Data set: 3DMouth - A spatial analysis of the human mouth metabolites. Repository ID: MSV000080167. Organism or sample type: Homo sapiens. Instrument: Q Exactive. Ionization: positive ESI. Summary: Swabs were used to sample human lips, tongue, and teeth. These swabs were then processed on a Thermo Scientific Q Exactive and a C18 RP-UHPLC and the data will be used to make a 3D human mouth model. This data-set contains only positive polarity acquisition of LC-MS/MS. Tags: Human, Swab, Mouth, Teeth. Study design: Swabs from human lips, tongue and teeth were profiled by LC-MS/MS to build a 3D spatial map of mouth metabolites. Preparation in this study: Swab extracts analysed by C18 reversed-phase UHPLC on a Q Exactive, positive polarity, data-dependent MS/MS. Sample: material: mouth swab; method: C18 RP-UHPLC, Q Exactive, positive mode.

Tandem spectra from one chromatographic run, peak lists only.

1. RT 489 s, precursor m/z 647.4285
89.0602 18
95.0163 9
103.0757 100
111.0443 14
133.0861 8
147.0489 10
147.1016 21
149.0709 40
155.0702 64
167.0838 5
173.0809 24
175.0500 11
193.0971 23
213.1022 7
217.1075 17
225.0428 7
241.0970 7
259.1075 26
309.2785 37
310.2816 8
347.1610 5
365.1703 63
366.1739 14
413.3158 30
414.3194 11
457.3418 15
458.3462 6
629.4179 6

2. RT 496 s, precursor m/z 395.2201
103.0757 28
116.9721 34
116.9861 23
131.0018 19
145.0176 21
158.9952 30
173.0108 58
174.9924 66
175.0080 18
176.9884 17
177.0081 48
181.0522 15
185.0106 20
187.0289 21
189.0056 78
191.0038 20
191.0239 19
195.0678 15
199.0264 18
203.0212 28
313.1670 21
331.1776 100
332.1804 24
333.1730 31
349.1883 82
350.1905 19
351.1837 29
367.1986 29

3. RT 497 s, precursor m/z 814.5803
87.0446 4
89.0602 43
91.0588 3
95.0164 4
103.0757 100
104.0791 6
117.0912 2
133.0859 30
134.0912 2
147.0469 4
147.1015 33
148.1050 3
149.0709 5
155.0722 2
177.1119 10
193.0967 5
225.0431 2
297.2783 2
309.2784 4
341.2184 2
385.2426 21
386.2467 5
413.3238 6
414.3272 2
447.3500 2
457.3421 43
458.3454 17
797.5414 2

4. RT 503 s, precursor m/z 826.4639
87.0445 4
89.0602 12
91.0578 5
95.0163 4
103.0757 100
104.0790 4
115.0755 4
117.0911 4
133.0859 6
147.0471 10
147.1014 26
148.1047 2
159.1016 4
181.0709 2
191.0732 4
195.0502 2
207.0865 2
225.0427 31
226.0429 6
227.0219 5
237.0788 5
241.0739 2
249.0789 3
255.0895 2
295.1033 3
309.2782 2
313.1132 3
826.4623 4

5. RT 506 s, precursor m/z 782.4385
87.0447 4
89.0602 9
91.0578 5
95.0163 3
103.0757 100
104.0789 5
115.0756 4
117.0912 4
133.0860 5
147.0471 11
147.1015 24
159.1015 4
191.0732 5
195.0503 3
207.0867 3
225.0427 30
226.0432 6
227.0221 5
235.0996 2
237.0790 7
241.0739 2
249.0791 3
251.1122 2
255.0895 3
281.1049 2
295.1037 3
313.1136 3
782.4379 5

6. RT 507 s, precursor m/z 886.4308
87.0445 3
89.0602 15
91.0579 44
92.0565 2
93.0371 2
95.0163 2
103.0757 73
104.0790 4
117.0911 3
133.0859 9
147.0472 3
147.1015 21
177.1123 2
268.9781 9
269.9785 2
285.0094 53
286.0096 12
287.0078 4
299.0613 2
303.0198 8
309.2782 7
355.0696 100
356.0701 37
357.0679 12
373.0800 14
374.0808 5
375.0782 2
886.4283 4

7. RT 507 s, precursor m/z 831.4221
87.0445 4
89.0602 10
91.0579 3
95.0163 6
103.0757 100
104.0791 5
115.0757 2
117.0910 3
133.0859 5
145.0677 2
147.0471 7
147.1015 19
148.1047 2
155.0705 2
167.0556 2
169.0347 2
177.1124 2
181.0713 2
191.0733 3
195.0509 2
207.0868 2
225.0428 5
227.0224 2
285.0093 3
299.0612 5
359.0286 2
447.3461 2
831.4192 91

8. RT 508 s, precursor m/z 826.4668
87.0445 5
89.0602 12
91.0578 9
95.0163 4
103.0757 100
104.0790 5
115.0756 4
117.0911 4
133.0859 8
147.0471 9
147.1015 26
159.1015 3
191.0731 4
193.0968 2
195.0502 3
225.0427 27
226.0426 4
227.0217 4
237.0788 4
249.0792 3
285.0093 5
295.1042 3
309.2785 7
313.1130 3
355.0696 5
356.0706 5
357.0675 4
826.4653 4

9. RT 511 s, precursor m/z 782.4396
87.0446 4
89.0602 10
91.0579 8
95.0163 4
103.0757 100
104.0790 6
115.0755 3
117.0913 3
133.0858 5
147.0471 11
147.1015 22
159.1016 3
191.0732 4
195.0504 2
225.0426 27
226.0428 5
227.0217 4
237.0788 6
249.0790 3
251.1126 2
255.0893 3
285.0095 4
295.1034 3
313.1140 2
355.0698 4
356.0696 4
357.0678 3
782.4374 4

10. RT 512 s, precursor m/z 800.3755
87.0446 3
89.0602 16
91.0578 47
92.0565 4
93.0546 5
95.0162 4
103.0757 100
104.0789 8
133.0859 9
147.0471 6
147.1015 23
155.0703 4
268.9770 5
269.9784 4
270.9757 3
285.0093 28
286.0095 21
287.0067 23
288.0077 4
303.0199 4
305.0171 4
355.0695 32
356.0702 50
357.0674 60
358.0676 16
373.0802 5
374.0809 7
375.0780 8

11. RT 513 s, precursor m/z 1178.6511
87.0445 4
89.0602 5
95.0174 3
103.0757 100
104.0790 5
115.0756 3
117.0927 2
133.0876 3
147.0471 7
147.1015 26
148.1065 1
159.1017 3
167.0552 3
169.0368 2
181.0710 4
191.0765 4
195.0534 2
207.0866 5
225.0424 4
237.0789 6
249.0831 2
251.1167 3
255.0901 2
263.1162 2
299.0615 10
300.0626 2
325.0839 2
447.3546 2

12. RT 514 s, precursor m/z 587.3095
77.0060 2
83.0861 2
87.0445 4
89.0602 9
91.0579 6
95.0163 8
103.0757 100
104.0802 5
115.0757 2
133.0860 5
147.0470 12
147.1014 15
191.0760 3
193.0974 2
195.0532 5
223.0632 4
225.0427 9
227.0254 2
237.0832 25
238.0838 5
249.0788 6
255.0904 4
299.0616 3
309.2784 10
310.2819 2
344.9779 2
359.0280 5
447.3482 2

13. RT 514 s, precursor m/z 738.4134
87.0445 3
89.0602 7
91.0578 7
95.0163 3
103.0757 100
104.0790 5
115.0755 4
117.0912 3
133.0858 4
147.0471 12
147.1014 24
159.1015 3
181.0710 2
191.0732 5
195.0502 3
207.0865 3
225.0426 25
226.0432 5
227.0219 4
235.0994 2
237.0788 8
249.0791 3
255.0894 3
295.1032 2
313.1133 3
355.0695 2
356.0700 3
738.4120 5

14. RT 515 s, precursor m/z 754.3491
87.0445 1
89.0602 9
91.0578 41
92.0564 2
93.0371 2
95.0164 1
103.0757 45
104.0790 3
133.0859 6
147.0472 2
147.1015 13
177.1120 1
268.9779 8
269.9782 2
285.0094 50
286.0096 12
287.0075 4
303.0197 7
304.0203 2
309.2784 9
310.2818 2
355.0696 100
356.0701 37
357.0678 13
373.0801 14
374.0807 5
375.0779 2
754.3528 3

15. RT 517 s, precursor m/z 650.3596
87.0445 2
89.0602 4
91.0579 4
103.0757 100
104.0790 5
115.0756 3
133.0861 3
147.0472 4
147.1015 25
148.1048 2
159.1015 3
163.0603 2
181.0711 4
191.0733 3
195.0505 2
207.0867 6
223.0633 2
225.0427 22
226.0432 4
227.0217 3
237.0789 14
238.0796 3
249.0790 3
251.1126 4
255.0896 5
281.1052 5
295.1024 2
650.3610 3

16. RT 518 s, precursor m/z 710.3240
89.0602 9
91.0578 43
92.0565 2
93.0370 1
103.0757 47
104.0790 2
133.0684 2
133.0858 5
147.0473 2
147.1015 13
177.0942 2
268.9780 8
269.9786 2
285.0094 49
286.0095 12
287.0071 4
297.1909 1
303.0198 7
304.0200 2
309.2784 37
310.2817 7
355.0696 100
356.0701 38
357.0677 14
373.0801 13
374.0810 5
375.0782 2
710.3276 2

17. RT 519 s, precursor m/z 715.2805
87.0446 1
89.0602 5
91.0578 3
95.0163 2
103.0757 27
104.0802 1
117.0926 1
133.0860 2
145.0696 1
147.0470 3
147.1015 5
167.0574 1
177.1145 1
189.0967 1
191.0758 1
225.0428 2
227.0248 1
287.0119 1
299.0616 1
309.2839 1
344.9823 1
357.0731 1
358.0700 1
359.0726 3
360.0724 1
419.0029 1
433.2401 1
715.2820 100

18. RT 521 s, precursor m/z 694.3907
87.0446 5
89.0602 12
91.0579 18
95.0164 6
103.0757 100
104.0790 5
133.0860 6
147.0471 11
147.1015 25
191.0732 4
195.0503 3
225.0427 39
226.0432 7
227.0218 6
237.0788 6
251.1124 3
255.0902 3
285.0092 8
286.0096 4
295.1039 5
299.0614 4
309.2784 29
310.2819 12
313.1134 5
355.0696 9
356.0703 8
357.0678 6
447.3468 3

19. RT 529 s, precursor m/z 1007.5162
87.0454 5
89.0602 12
91.0589 4
95.0174 6
103.0757 100
104.0802 7
117.0926 3
133.0859 6
145.0695 1
147.0471 7
147.1015 20
148.1063 2
155.0718 1
165.0602 1
177.1134 1
191.0752 2
195.0529 3
225.0465 5
227.0235 2
237.0822 1
285.0145 3
299.0671 4
344.9793 1
359.0355 3
447.3523 1
1007.5069 93

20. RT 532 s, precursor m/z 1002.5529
87.0445 3
89.0602 5
91.0578 3
95.0163 3
103.0757 100
104.0802 5
115.0769 2
117.0913 2
133.0860 2
147.0470 5
147.1015 21
148.1049 1
163.0602 2
167.0554 4
181.0708 4
191.0734 2
195.0534 2
207.0864 2
225.0430 4
227.0222 2
237.0789 4
251.1122 2
285.0141 2
299.0611 12
300.0616 3
359.0350 2
385.1243 2
447.3468 2

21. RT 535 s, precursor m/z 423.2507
89.0612 22
103.0757 53
116.9720 34
116.9861 22
131.0019 21
145.0157 29
158.9951 34
173.0108 53
174.9924 79
176.9867 22
177.0055 57
181.0547 22
185.0107 27
187.0290 30
189.0056 100
191.0039 27
191.0240 25
195.0676 22
199.0261 20
203.0211 35
341.1975 27
359.2087 96
360.2117 23
361.2041 30
377.2197 61
378.2234 18
379.2143 18
395.2314 19

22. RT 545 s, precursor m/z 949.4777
87.0445 3
89.0602 11
91.0581 4
95.0163 7
103.0757 92
104.0791 6
115.0756 2
117.0913 3
133.0859 7
145.0683 2
147.0472 6
147.1014 18
148.1051 2
155.0701 2
167.0553 3
195.0511 3
225.0419 5
227.0225 3
270.3147 3
285.0109 2
299.0619 3
301.0595 2
344.9775 2
359.0296 2
418.9977 2
447.3480 2
667.3862 5
949.4656 100

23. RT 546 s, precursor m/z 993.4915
87.0447 4
89.0601 11
91.0578 3
95.0163 7
103.0757 100
104.0790 6
117.0915 4
133.0860 7
147.0471 7
147.1015 20
148.1050 1
155.0704 2
167.0561 3
177.1129 1
191.0743 3
195.0506 2
225.0423 5
227.0221 1
229.0015 1
285.0096 2
299.0621 3
344.9769 1
418.9954 2
447.3489 2
711.4148 1
993.4905 57

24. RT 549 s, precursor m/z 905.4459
87.0445 3
89.0602 8
91.0579 3
95.0163 4
103.0757 65
104.0789 4
115.0757 1
117.0912 2
133.0858 5
145.0680 1
147.0470 5
147.1014 12
148.1051 1
167.0555 2
177.1123 2
189.0950 1
191.0741 1
195.0502 1
225.0426 3
227.0223 1
270.3162 1
285.0114 1
299.0617 2
301.0603 1
359.0295 1
447.3468 2
623.3575 3
905.4395 100

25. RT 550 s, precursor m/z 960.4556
87.0445 4
89.0602 15
91.0578 28
95.0163 6
103.0757 100
104.0790 5
117.0912 3
133.0859 8
147.0471 6
147.1014 25
148.1047 2
149.0444 5
167.0553 16
177.1123 3
225.0427 6
299.0618 3
324.9849 2
341.0165 5
342.9955 8
343.9978 2
359.0279 79
360.0286 26
361.0257 8
429.0885 42
430.0891 17
431.0860 6
447.0974 4
447.3478 3

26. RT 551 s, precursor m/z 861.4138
87.0444 2
89.0601 5
91.0578 2
95.0163 3
103.0757 48
104.0791 3
115.0756 1
117.0910 1
133.0860 3
145.0680 1
147.0470 4
147.1014 10
148.1051 1
149.0445 1
159.1014 1
167.0554 2
177.1120 1
191.0729 1
195.0500 1
225.0423 2
227.0222 1
285.0093 1
299.0624 1
359.0261 1
447.3472 1
579.3340 4
580.3383 2
861.4132 100

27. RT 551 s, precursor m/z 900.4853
87.0446 5
89.0602 10
91.0577 4
95.0163 4
103.0757 100
104.0790 5
115.0756 4
117.0911 4
133.0860 6
147.0471 9
147.1015 25
149.0446 5
159.1015 3
167.0553 16
171.1377 2
191.0732 4
195.0503 3
225.0426 5
227.2001 2
237.0790 3
249.0789 2
255.2316 2
299.0613 18
300.0618 5
311.0971 2
369.1212 3
447.3460 2
900.4806 3

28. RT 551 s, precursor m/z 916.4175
87.0445 4
89.0602 13
91.0578 36
95.0163 4
103.0757 86
104.0791 4
117.0910 3
133.0859 8
147.0470 6
147.1014 21
149.0447 7
167.0553 21
191.0735 2
225.0426 6
299.0612 3
324.9857 3
341.0167 5
342.9953 8
343.9975 3
359.0280 100
360.0284 34
361.0257 12
429.0883 43
430.0890 21
431.0865 7
447.0989 3
447.3469 3
916.4216 3

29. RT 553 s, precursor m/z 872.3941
87.0445 3
89.0602 13
91.0578 40
95.0163 4
103.0757 83
104.0790 5
117.0910 2
133.0859 8
147.0470 5
147.1014 20
149.0447 7
167.0553 23
177.1123 2
225.0427 7
299.0615 2
324.9856 4
341.0170 6
342.9957 8
343.9980 3
359.0280 100
360.0284 33
361.0260 11
429.0884 54
430.0889 22
431.0861 8
447.0995 4
447.3456 3
872.3940 3

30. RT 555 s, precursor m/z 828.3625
87.0445 3
89.0602 11
91.0578 41
95.0163 3
103.0757 74
104.0790 3
133.0858 7
147.0472 5
147.1014 17
149.0447 8
167.0553 23
168.0551 3
225.0426 8
299.0618 2
324.9856 4
341.0164 7
342.0161 2
342.9955 10
343.9972 3
359.0280 100
360.0283 34
361.0258 13
429.0883 51
430.0890 24
431.0864 9
447.0984 3
447.3482 3
828.3666 2

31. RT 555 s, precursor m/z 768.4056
87.0445 3
89.0602 5
91.0578 2
95.0163 3
103.0757 100
104.0789 5
115.0755 3
117.0910 2
133.0859 3
147.0471 10
147.1014 24
149.0446 5
159.1015 3
167.0553 14
181.0708 3
191.0732 4
195.0503 3
207.0866 3
225.0427 6
237.0788 7
249.0790 2
251.1122 2
255.0895 3
299.0612 15
300.0620 5
311.0973 5
369.1215 2
768.4032 2

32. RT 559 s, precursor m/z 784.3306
87.0446 4
89.0602 11
91.0578 40
95.0163 5
103.0757 100
104.0791 5
133.0684 3
133.0858 8
147.0471 6
147.1014 22
149.0446 8
167.0554 24
177.1123 2
225.0426 8
299.0614 3
324.9853 3
341.0163 6
342.9956 10
343.9966 3
359.0280 99
360.0286 35
361.0258 11
371.0643 3
429.0883 54
430.0890 26
431.0869 9
447.0988 3
447.3466 3

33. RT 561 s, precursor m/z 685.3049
81.0706 1
87.0446 1
89.0602 5
91.0580 2
95.0165 2
95.0861 1
103.0757 26
104.0790 2
117.0912 1
133.0860 3
145.0683 1
147.0470 3
147.1014 5
167.0552 1
177.1123 1
189.0940 1
225.0424 2
227.0219 1
270.3147 1
285.0095 1
299.0622 1
307.2625 2
309.2784 5
310.2791 1
359.0288 1
403.2299 3
447.3481 1
685.3073 100

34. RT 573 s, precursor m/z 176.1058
81.0453 3
82.0531 34
83.0609 5
93.0452 8
94.0530 16
95.0608 25
96.0689 3
97.0765 4
107.0607 4
108.0563 4
108.0685 9
109.0765 6
110.0716 7
120.0558 6
122.0714 7
134.0713 55
135.0670 16
135.0791 100
136.0743 10
136.0863 16
137.0822 8
137.0947 4
148.0867 4
149.0818 6
150.1025 3
153.0895 6
161.0820 10
176.1059 63

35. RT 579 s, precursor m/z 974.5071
87.0445 5
89.0602 10
91.0578 6
95.0163 5
103.0757 100
104.0790 5
115.0755 4
117.0925 3
133.0860 6
147.0471 10
147.1015 23
149.0468 3
159.1015 3
167.0554 9
191.0732 5
195.0505 3
221.0877 3
225.0428 5
237.0829 3
239.0948 18
240.0955 3
249.0791 2
285.0096 3
299.0613 11
300.0624 2
355.0695 3
447.3470 2
974.5022 2

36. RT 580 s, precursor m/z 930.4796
87.0446 4
89.0602 8
91.0579 5
95.0163 4
103.0757 100
104.0802 4
115.0756 3
117.0926 3
133.0860 4
147.0471 10
147.1015 22
149.0468 2
159.1016 3
167.0553 7
191.0733 4
195.0502 2
221.0878 2
225.0428 4
237.0789 4
239.0948 14
240.0999 2
285.0093 3
299.0615 10
300.0623 2
311.0974 2
355.0694 2
447.3464 2
930.4772 2

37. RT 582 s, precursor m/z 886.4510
87.0446 3
89.0602 7
91.0578 5
95.0163 4
103.0757 100
104.0790 5
115.0756 3
117.0912 3
133.0859 4
147.0472 11
147.1015 21
149.0446 3
159.1014 3
167.0554 7
181.0710 2
191.0733 4
195.0503 3
221.0844 3
225.0427 4
237.0789 5
239.0948 15
240.0960 3
285.0094 3
299.0613 9
300.0620 3
311.0972 3
355.0696 2
886.4512 2

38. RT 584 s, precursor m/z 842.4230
87.0446 3
89.0602 6
91.0579 5
95.0164 4
103.0757 100
104.0790 5
115.0756 4
117.0911 2
133.0859 3
147.0471 9
147.1015 24
149.0446 2
159.1016 3
167.0554 6
181.0711 3
191.0734 4
195.0504 3
207.0865 3
221.0844 3
225.0426 4
237.0788 6
239.0949 12
240.0952 2
255.0897 2
285.0094 3
299.0614 10
300.0618 3
311.0972 3

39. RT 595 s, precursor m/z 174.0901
82.0531 26
83.0609 8
92.0373 33
93.0453 15
94.0530 13
95.0608 14
106.0529 5
107.0607 7
108.0564 4
108.0684 8
111.0443 3
111.0556 8
120.0557 7
128.1434 15
132.0556 9
133.0635 33
134.0713 62
135.0790 100
136.0742 7
147.0664 6
147.0790 6
148.0867 10
149.0821 4
153.0894 6
155.0701 3
159.0661 3
161.0821 5
174.0900 83

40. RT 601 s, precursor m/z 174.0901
82.0531 25
83.0609 8
83.0861 4
92.0374 40
93.0453 13
94.0530 14
95.0608 14
106.0529 5
107.0608 7
108.0564 4
108.0685 8
111.0443 3
111.0556 9
120.0558 7
128.1434 22
132.0557 10
133.0636 38
134.0714 65
135.0791 100
136.0743 8
147.0665 5
147.0791 6
148.0869 10
149.0822 4
153.0895 6
155.0701 3
161.0821 5
174.0901 93

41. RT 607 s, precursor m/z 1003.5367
87.0446 4
89.0602 11
91.0580 5
95.0164 7
103.0757 100
104.0791 5
115.0767 2
117.0912 3
133.0858 5
145.0694 2
147.0471 8
147.1015 22
149.0462 1
167.0555 3
177.1141 2
191.0761 4
195.0533 2
207.0888 1
225.0423 6
227.0255 2
237.0831 2
239.0949 6
285.0138 2
299.0613 5
344.9816 2
355.0758 2
359.0350 2
447.3547 2

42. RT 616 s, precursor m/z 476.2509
85.0772 4
90.9777 3
98.0414 2
98.9853 3
101.9922 3
107.0873 3
111.0457 13
125.0428 2
155.0702 82
173.0811 19
200.2372 100
201.2437 23
217.1098 10
224.9161 2
389.1848 5
411.0996 3
433.2075 60
434.2184 14

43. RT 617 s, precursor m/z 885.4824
77.0067 1
87.0446 4
89.0602 10
91.0578 5
95.0163 8
103.0757 100
104.0791 5
115.0768 2
117.0911 3
133.0860 6
145.0698 3
147.0471 7
147.1014 21
167.0576 2
169.0371 1
177.1147 2
189.0966 2
191.0765 2
195.0508 3
225.0429 6
227.0252 2
285.0100 3
299.0618 5
300.0672 1
309.2831 2
344.9829 2
359.0270 3
447.3469 3

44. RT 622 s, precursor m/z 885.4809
87.0446 4
89.0602 11
91.0579 5
95.0163 6
103.0757 100
104.0790 5
115.0770 1
117.0913 3
133.0698 2
133.0860 6
145.0698 3
147.0490 7
147.1016 20
167.0554 4
177.1143 2
181.0713 2
191.0738 3
195.0505 3
207.0893 1
225.0426 7
227.0256 2
237.0829 2
285.0142 2
297.0504 1
299.0615 4
359.0284 3
418.9951 2
447.3498 2

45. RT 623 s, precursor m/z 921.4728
87.0446 4
89.0602 15
91.0579 4
95.0164 7
103.0758 100
104.0791 4
117.0926 4
133.0860 7
145.0698 3
147.0472 8
147.1015 19
149.0460 1
167.0553 3
169.0369 1
177.1138 1
181.0723 1
191.0761 2
195.0534 3
225.0427 6
227.0234 1
237.0818 1
239.0986 2
270.3152 5
285.0140 2
299.0616 5
309.2838 3
359.0352 4
447.3561 2

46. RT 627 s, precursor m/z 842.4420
87.0447 5
89.0602 12
91.0578 4
95.0164 7
103.0757 100
104.0803 6
115.0766 2
117.0923 3
133.0860 5
145.0697 2
147.0473 7
147.1035 18
149.0467 2
167.0555 4
169.0363 1
177.1143 2
189.0963 2
191.0758 2
195.0531 2
225.0429 5
227.0247 2
253.1661 1
285.0143 2
299.0621 5
300.0673 2
359.0354 2
363.2051 2
447.3542 2

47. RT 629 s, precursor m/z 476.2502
90.9782 4
98.9858 4
111.0453 12
155.0724 84
156.0750 7
157.0164 3
173.0834 26
200.2372 100
201.2438 23
217.1099 13
261.1360 4
375.2175 3
389.1862 13
433.2073 68
434.2186 17

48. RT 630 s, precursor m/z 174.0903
82.0531 24
83.0609 6
83.0860 4
91.0295 3
92.0374 36
93.0453 14
94.0530 15
95.0608 14
106.0529 5
107.0608 6
108.0564 3
108.0684 9
111.0556 8
120.0557 7
128.1434 26
132.0557 9
133.0635 37
134.0714 62
135.0790 100
136.0742 7
147.0666 4
147.0792 7
148.0868 9
149.0823 3
150.0661 3
153.0895 4
161.0820 6
174.0900 95

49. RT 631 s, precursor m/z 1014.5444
77.0066 1
87.0453 3
89.0602 12
91.0588 4
95.0164 7
103.0757 100
104.0803 6
115.0764 1
117.0919 1
133.0878 5
145.0688 2
147.0475 5
147.1015 19
148.1065 1
167.0567 2
177.1134 1
195.0531 1
225.0434 5
226.0459 1
227.0249 3
237.0839 1
270.3196 1
285.0139 4
297.1933 1
299.0674 4
447.3529 2

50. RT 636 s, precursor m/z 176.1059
81.0452 3
82.0531 32
83.0609 4
93.0451 8
94.0530 14
95.0608 21
96.0689 3
97.0764 4
107.0606 3
108.0565 3
108.0684 9
109.0766 4
110.0715 5
120.0557 6
122.0714 5
134.0712 55
135.0791 100
136.0741 7
136.0857 12
137.0820 5
137.0945 3
148.0867 3
149.0822 4
150.1024 3
153.0895 7
160.0865 3
161.0818 8
176.1057 62

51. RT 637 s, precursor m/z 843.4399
87.0454 4
89.0610 13
91.0588 5
95.0164 7
103.0757 100
104.0791 7
115.0767 1
133.0859 7
145.0690 2
147.0470 7
147.1015 18
167.0574 3
181.0736 1
195.0524 2
225.0424 8
226.0452 1
227.0240 2
253.1674 1
275.1502 1
285.0131 2
299.0659 3
300.0657 2
319.1768 1
359.0324 2
363.2041 2
407.2324 1
495.2847 1
539.3136 1
